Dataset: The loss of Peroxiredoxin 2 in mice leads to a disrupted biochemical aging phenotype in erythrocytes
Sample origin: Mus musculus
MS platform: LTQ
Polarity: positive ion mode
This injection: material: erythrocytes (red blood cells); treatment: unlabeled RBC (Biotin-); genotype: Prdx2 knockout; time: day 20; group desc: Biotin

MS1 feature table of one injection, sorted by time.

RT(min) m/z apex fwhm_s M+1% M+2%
1.66 352.1 3.9e4 2 16 -
1.68 100.1 8.8e4 2 - -
1.68 412.0 1.3e4 3 37 -
1.68 422.1 1.6e4 3 - -
1.68 193.1 1.4e4 19 - -
1.68 144.1 1.3e4 11 - -
1.68 351.1 1.3e4 8 - -
1.70 134.2 4.9e4 9 - -
1.70 192.1 2.0e4 14 - -
1.71 191.1 3.6e4 2 - -
1.71 117.1 3.4e4 7 - -
1.71 243.2 2.3e4 2 - -
1.71 461.1 1.4e4 1 22 -
1.73 240.1 4.7e4 2 - -
1.73 239.1 1.4e4 36 - -
1.74 805.7 1.2e4 4 - -
1.74 209.2 2.8e4 10 - -
1.74 367.1 1.1e4 2 - -
1.75 160.1 1.6e4 20 - -
1.75 491.1 1.3e4 2 34 -
1.76 412.1 1.5e4 3 - -
1.77 362.1 1.2e4 2 - -
1.79 259.5 1.3e4 2 - -
1.79 191.1 5.9e4 2 - -
1.79 232.1 4.4e4 2 - -
1.80 410.9 3.0e4 15 - -
1.80 375.6 1.8e4 2 - -
1.81 260.0 1.1e4 3 - -
1.83 185.1 6.8e4 3 - -
1.83 278.4 1.6e4 2 - -
1.83 417.3 1.2e4 10 - -
1.84 411.6 3.1e4 3 - -
1.85 302.2 5.5e4 2 17 25
1.85 286.9 2.1e4 3 - -
1.86 568.9 4.0e4 2 31 -
1.86 307.9 3.4e4 2 - -
1.86 280.1 3.1e4 2 - -
1.86 368.3 2.3e4 2 - -
1.86 274.1 1.6e4 2 - -
1.86 357.9 1.5e4 2 - -
